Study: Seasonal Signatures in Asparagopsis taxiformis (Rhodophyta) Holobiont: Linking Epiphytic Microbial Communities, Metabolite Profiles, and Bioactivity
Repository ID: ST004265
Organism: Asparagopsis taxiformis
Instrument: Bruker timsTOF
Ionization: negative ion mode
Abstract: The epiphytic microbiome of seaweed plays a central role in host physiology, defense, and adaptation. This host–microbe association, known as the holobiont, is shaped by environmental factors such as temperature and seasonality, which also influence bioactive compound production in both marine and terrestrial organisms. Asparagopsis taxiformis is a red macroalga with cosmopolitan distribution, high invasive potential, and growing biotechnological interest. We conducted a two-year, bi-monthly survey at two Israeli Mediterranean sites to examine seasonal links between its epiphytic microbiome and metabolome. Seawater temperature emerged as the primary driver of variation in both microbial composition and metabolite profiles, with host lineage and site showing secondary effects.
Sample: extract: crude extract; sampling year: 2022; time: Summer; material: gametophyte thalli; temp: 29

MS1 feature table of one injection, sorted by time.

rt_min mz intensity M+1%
0.24 204.9709 1.1e3 -
0.26 143.9158 2.0e3 -
0.26 264.9255 1.2e3 -
0.36 142.9959 1.1e3 -
0.45 101.0245 3.5e3 -
0.48 142.9172 4.6e3 -
0.48 132.0303 4.0e3 -
0.48 178.8936 3.9e3 -
0.48 423.0331 3.9e3 -
0.51 176.8976 4.3e3 -
0.51 382.8472 4.3e3 -
0.51 611.0890 4.1e3 -
0.51 324.8359 3.8e3 -
0.51 520.9938 3.8e3 -
0.51 247.9420 3.6e3 -
0.51 421.0352 3.5e3 -
0.51 518.9953 3.4e3 -
0.51 249.9402 2.8e3 -
0.54 236.9360 4.4e3 -
0.54 358.8440 4.4e3 -
0.54 559.0970 4.4e3 -
0.54 393.0425 4.2e3 -
0.54 118.9118 4.0e3 -
0.54 208.9113 3.9e3 -
0.54 412.9481 3.7e3 -
0.54 344.8319 3.5e3 -
0.54 184.8834 2.8e3 -
0.57 178.9199 4.6e3 -
0.57 116.9285 4.5e3 -
0.57 342.8352 4.2e3 -
0.57 134.9704 4.1e3 -
0.57 200.8235 4.0e3 -
0.57 224.9261 3.9e3 -
0.57 425.0405 3.8e3 -
0.57 170.9788 3.4e3 -
0.57 380.9182 3.4e3 -
0.57 179.9203 3.2e3 -
0.57 154.8906 2.5e3 -
0.60 241.0185 4.3e3 -
0.60 485.0500 4.0e3 -
0.60 156.8884 3.2e3 -
0.60 310.9585 2.9e3 -
0.60 321.0680 2.8e3 -
0.60 493.0755 2.6e3 -
0.63 115.0251 4.2e3 -
0.63 173.0129 4.1e3 -
0.63 236.9927 3.9e3 -
0.63 501.0272 3.8e3 -
0.63 117.0045 3.7e3 -
0.63 287.0115 3.7e3 -
0.63 344.9998 3.2e3 -
0.63 312.9563 3.0e3 -
0.63 132.9825 2.8e3 -
0.63 374.9927 2.8e3 -
0.66 220.9967 2.7e3 -
0.69 132.9700 2.0e3 -
0.72 299.8760 3.4e3 -
0.72 104.9750 2.7e3 -
0.72 217.8886 1.9e3 -
0.72 162.9804 1.5e3 -
0.76 213.8511 4.5e3 -
0.76 394.6574 3.3e3 -
0.76 346.9277 2.4e3 -
0.79 113.9273 1.8e3 -
0.79 255.2334 1.7e3 -
0.82 271.8445 4.1e3 -
0.82 254.8180 2.7e3 -
0.82 153.9162 1.9e3 -
0.85 439.6479 4.1e3 -
0.85 164.9093 1.4e3 -
0.88 435.6527 3.1e3 -
0.92 436.6496 4.1e3 -
0.92 311.7456 1.9e3 -
0.97 444.6430 2.4e3 -
1.09 563.5543 3.7e3 -
1.38 166.8979 1.7e3 -
1.38 176.9287 1.6e3 -
1.45 132.9827 1.3e3 -
1.47 531.6295 1.7e3 -
1.51 124.9381 3.4e3 -
1.52 164.9091 2.9e3 -
1.56 159.9212 2.1e3 -
1.60 178.9256 1.9e3 -
1.69 227.8308 3.4e3 -
1.69 224.8360 1.7e3 -
1.71 234.9759 1.4e3 -
1.73 128.9329 1.3e3 -
1.76 172.8833 1.9e3 -
1.83 166.8976 1.5e3 -
1.85 244.9319 1.9e3 -
1.90 170.8852 1.3e3 -
2.05 234.9757 1.4e3 -
2.07 346.7385 1.2e3 -
2.09 128.8933 3.3e3 -
2.11 228.8134 3.8e3 -
2.11 230.8112 3.5e3 -
2.12 170.8856 1.7e3 -
2.17 204.8649 2.8e3 -
2.24 202.8673 2.0e3 -
2.26 206.8620 1.9e3 -
2.26 294.7433 1.3e3 -
2.29 255.2334 1.4e3 -
2.41 248.7559 4.0e3 -
2.41 118.9534 1.3e3 -
2.41 156.9433 1.2e3 -
2.43 162.8410 4.1e3 -
2.43 354.7202 2.3e3 -
2.43 358.7155 1.4e3 -
2.45 296.7417 1.6e3 -
2.47 400.7076 1.2e3 -
2.47 398.7106 1.1e3 -
2.48 330.7210 4.4e3 -
2.48 254.7497 3.7e3 -
2.52 172.8836 1.5e3 -
2.53 356.7182 2.9e3 -
2.53 122.9677 1.2e3 -
2.57 147.9526 1.1e3 -
2.59 294.7440 1.5e3 -
2.60 358.7159 1.4e3 -
2.65 324.7276 2.6e3 -
2.65 218.8310 1.8e3 -
2.79 294.7439 1.1e3 -
2.81 122.9677 1.2e3 -
3.03 255.2331 1.6e3 -
3.05 334.8965 1.3e3 -
3.08 214.8352 1.3e3 -
3.10 156.9434 1.5e3 -
3.20 250.8127 3.0e3 -
3.31 238.8258 1.2e3 -
3.39 141.0170 4.1e3 -
3.45 246.8170 2.1e3 -
3.50 246.9286 2.4e3 -
3.50 255.2334 1.6e3 -
3.55 309.8234 1.3e3 -
3.60 156.9433 1.7e3 -
3.63 248.8149 4.0e3 -
3.63 212.8866 1.7e3 -
3.69 140.9332 4.2e3 -
3.69 312.9141 1.4e3 -
3.72 195.8793 1.9e3 -
3.74 210.8893 1.6e3 -
3.74 158.8453 1.2e3 -
3.79 414.8495 2.1e3 -
3.79 162.8410 1.6e3 -
3.81 412.8507 1.3e3 -
3.84 356.7413 1.3e3 -
3.87 362.7349 1.1e3 -
3.89 274.8210 3.7e3 -
3.89 272.8231 1.7e3 -
3.91 138.8752 1.4e3 -
3.94 276.8188 1.9e3 -
3.98 194.9061 2.8e3 -
3.98 434.8437 1.5e3 -
3.99 230.8112 1.5e3 -
4.03 262.9076 1.1e3 -
4.13 242.8205 4.6e3 -
4.15 118.8907 2.5e3 -
4.30 222.9152 3.9e3 -
4.30 420.1877 3.1e3 -
4.34 279.0723 1.4e3 -
4.37 235.0826 1.6e3 -
4.39 144.9649 1.3e3 -
4.41 360.7369 3.8e3 -
4.41 378.7204 2.4e3 -
4.42 358.7389 3.8e3 -
4.44 288.8874 1.6e3 -
4.44 362.7343 1.4e3 -
4.46 356.7405 1.4e3 -
4.50 437.1929 1.3e3 -
4.51 328.8800 2.6e3 -
4.51 434.8444 1.6e3 -
4.53 288.7682 1.2e3 -
4.59 310.8780 1.2e3 -
4.60 144.0457 2.2e3 -
4.60 306.8980 1.6e3 -
4.62 394.8511 2.8e3 -
4.66 350.8705 1.5e3 -
4.76 282.8266 1.7e3 -
4.78 280.8282 3.5e3 -
4.78 440.6627 1.8e3 -
4.78 278.8304 1.7e3 -
4.79 242.1762 2.7e3 -
4.79 438.6656 1.3e3 -
4.84 182.9888 1.5e3 -
4.90 410.8549 2.2e3 -
4.92 412.8516 1.6e3 -
4.94 440.8602 1.5e3 -
4.96 156.0666 1.7e3 -
4.96 156.9430 1.2e3 -
5.05 428.8207 4.4e3 -
5.05 154.1235 2.8e3 -
5.07 426.8230 1.9e3 -
5.10 174.8411 1.4e3 -
5.10 118.8902 1.4e3 -
5.12 332.7189 3.8e3 -
5.12 302.7890 3.2e3 -
5.12 304.7869 2.8e3 -
5.12 299.0446 2.3e3 -
5.12 462.6309 2.0e3 -
5.12 136.8777 1.7e3 -
5.12 300.7914 1.7e3 -
5.14 238.8853 4.5e3 -
5.14 363.1562 2.2e3 -
5.16 138.9403 3.2e3 -
5.16 336.9250 2.3e3 -
5.18 360.7375 3.2e3 -
5.18 140.9381 2.9e3 -
5.18 301.0529 1.9e3 -
5.18 312.8229 1.5e3 -
5.18 356.7415 1.4e3 -
5.20 358.7395 3.6e3 -
5.20 158.9491 3.5e3 -
5.20 418.7191 3.2e3 -
5.20 207.0701 2.2e3 -
5.20 344.7407 1.9e3 -
5.20 222.8714 1.7e3 -
5.20 362.7357 1.5e3 -
5.22 414.6798 2.4e3 -
5.22 241.0758 1.8e3 -
5.24 412.6815 1.8e3 -
5.26 460.6301 4.2e3 -
5.26 456.6313 3.0e3 -
5.28 408.6898 3.6e3 -
5.28 400.6999 3.4e3 -
5.28 244.9063 1.3e3 -
5.30 254.7498 4.3e3 -
5.30 242.7499 3.3e3 -
5.30 478.6193 3.2e3 -
5.30 410.6293 3.0e3 -
5.30 194.8041 2.9e3 -
5.30 236.7558 2.7e3 -
5.30 286.7400 2.7e3 -
5.30 480.6170 2.6e3 -
5.30 434.6289 2.4e3 -
5.30 436.6262 2.1e3 -
5.30 196.8018 2.0e3 -
5.30 288.7381 1.5e3 -
5.32 144.9649 1.6e3 -
5.34 221.0674 3.3e3 -
5.34 261.0602 3.1e3 -
5.34 333.1466 2.0e3 -
5.34 330.7623 1.6e3 -
5.36 240.0791 4.2e3 -
5.36 315.1356 1.8e3 -
5.36 182.9893 1.2e3 -
5.39 286.7946 1.4e3 -
5.41 500.1249 3.3e3 -
5.41 480.1750 1.6e3 -
5.44 498.1270 3.4e3 -
5.46 506.6598 4.7e3 -
5.46 312.7683 1.5e3 -
5.46 310.7717 1.4e3 -
5.48 220.1472 4.5e3 -
5.48 306.1721 3.9e3 -
5.48 355.1508 2.5e3 -
5.48 161.1002 1.3e3 -
5.54 453.8451 4.2e3 -
5.54 490.5969 4.0e3 -
5.54 496.5905 3.6e3 -
5.56 257.9428 3.0e3 -
5.56 255.2331 1.2e3 -
5.58 502.6825 2.2e3 -
5.60 500.6844 2.6e3 -
5.60 498.6867 2.0e3 -
5.65 586.7350 2.4e3 -
5.65 221.0857 2.2e3 -
5.65 114.9342 1.2e3 -
5.66 290.8790 3.8e3 -
5.66 332.8716 3.7e3 -
5.66 330.8748 3.4e3 -
5.66 588.7327 3.0e3 -
5.66 460.7834 2.2e3 -
5.66 590.7302 2.1e3 -
5.66 506.8328 1.1e3 -
5.68 511.8505 2.6e3 -
5.68 334.8687 2.2e3 -
5.70 442.6418 3.5e3 -
5.70 494.6337 1.7e3 -
5.72 610.5588 1.3e3 -
5.73 482.7457 3.7e3 -
5.73 480.7470 3.3e3 -
5.73 532.5716 2.3e3 -
5.73 244.9062 1.8e3 -
5.73 195.1395 1.3e3 -
5.75 524.6974 3.4e3 -
5.75 530.5739 2.2e3 -
5.77 528.6861 3.4e3 -
5.77 465.7033 2.2e3 -
5.77 463.7063 1.6e3 -
5.79 397.8188 4.1e3 -
5.79 544.5772 3.5e3 -
5.79 536.5843 3.2e3 -
5.79 368.6775 2.0e3 -
5.79 678.6296 1.8e3 -
5.79 530.6804 1.8e3 -
5.79 676.6314 1.7e3 -
5.81 468.6577 2.9e3 -
5.81 310.8393 1.7e3 -
5.81 376.6692 1.6e3 -
5.81 170.8452 1.2e3 -
5.82 431.0479 3.3e3 -
5.82 688.4970 1.5e3 -
5.84 446.8598 3.6e3 -
5.84 686.4988 1.9e3 -
5.84 114.9342 1.3e3 -
5.87 368.9430 2.2e3 -
5.87 350.8708 1.6e3 -
5.87 134.8951 1.2e3 -
5.89 241.0311 2.5e3 -
5.91 276.9374 3.5e3 -
5.91 310.8780 1.7e3 -
5.93 400.8685 4.1e3 -
5.93 578.5951 3.8e3 -
5.93 580.5937 3.6e3 -
5.93 473.8717 3.3e3 -
5.93 100.9858 2.5e3 -
5.93 582.5910 1.7e3 -
5.93 246.9292 1.5e3 -
5.93 416.8428 1.3e3 -
5.93 434.8452 1.3e3 -
5.93 330.7617 9.8e2 -
5.94 576.5977 1.8e3 -
5.96 138.9106 1.3e3 -
5.98 167.1078 3.9e3 -
5.98 566.6516 1.6e3 -
6.00 270.9432 1.3e3 -
6.00 216.8333 1.2e3 -
6.02 484.6436 4.2e3 -
6.02 472.7085 4.2e3 -
6.02 486.6417 4.1e3 -
6.02 470.7101 3.5e3 -
6.02 440.8609 2.4e3 -
6.02 612.5995 2.3e3 -
6.02 488.6383 2.2e3 -
6.02 568.6494 2.0e3 -
6.02 570.6461 1.9e3 -
6.02 262.9336 1.8e3 -
6.02 610.6008 1.5e3 -
6.04 476.8704 4.3e3 -
6.04 712.6309 4.2e3 -
6.04 171.1389 4.0e3 -
6.04 716.6259 2.9e3 -
6.04 393.2312 2.7e3 -
6.04 255.1603 2.1e3 -
6.04 260.9367 2.1e3 -
6.04 316.8769 1.3e3 -
6.07 802.5278 4.3e3 -
6.07 804.5257 3.9e3 -
6.07 532.5491 3.3e3 -
6.07 242.8439 2.5e3 -
6.10 445.6388 3.6e3 -
6.10 206.8855 3.3e3 -
6.10 224.8774 2.2e3 -
6.10 222.8809 1.8e3 -
6.10 218.9313 1.7e3 -
6.10 242.7903 1.4e3 -
6.10 255.2331 1.1e3 -
6.16 566.5081 3.7e3 -
6.19 376.7091 4.6e3 -
6.19 312.8231 1.6e3 -
6.19 118.9117 1.6e3 -
6.19 241.2175 1.5e3 -
6.21 180.8272 4.4e3 -
6.21 228.8135 3.5e3 -
6.21 180.8422 3.1e3 -
6.21 460.6717 2.0e3 -
6.21 248.8147 1.6e3 -
6.23 322.7404 2.8e3 -
6.23 250.8126 1.4e3 -
6.24 316.7456 2.6e3 -
6.24 294.7626 2.5e3 -
6.24 624.7830 1.8e3 -
6.26 616.4930 3.3e3 -
6.26 197.1186 3.0e3 -
6.26 326.9063 2.4e3 -
6.29 153.1286 4.1e3 -
6.29 352.2133 4.0e3 -
6.29 622.4917 3.5e3 -
6.29 372.1185 3.2e3 -
6.29 252.7516 3.1e3 -
6.29 292.7646 2.6e3 -
6.29 374.1162 2.3e3 -
6.29 394.8516 1.6e3 -
6.29 254.7498 1.3e3 -
6.31 626.4967 2.9e3 -
6.32 456.6406 4.1e3 -
6.32 624.4977 4.1e3 -
6.32 520.5529 3.5e3 -
6.32 458.6385 3.1e3 -
6.32 250.7536 3.0e3 -
6.32 454.6423 2.9e3 -
6.32 248.7557 1.2e3 -
6.36 239.0596 2.9e3 -
6.36 552.6793 2.7e3 -
6.36 418.6614 2.6e3 -
6.36 668.5911 2.5e3 -
6.36 244.9062 1.8e3 -
6.36 554.6780 1.6e3 -
6.38 666.5938 2.4e3 -
6.38 162.9602 2.4e3 -
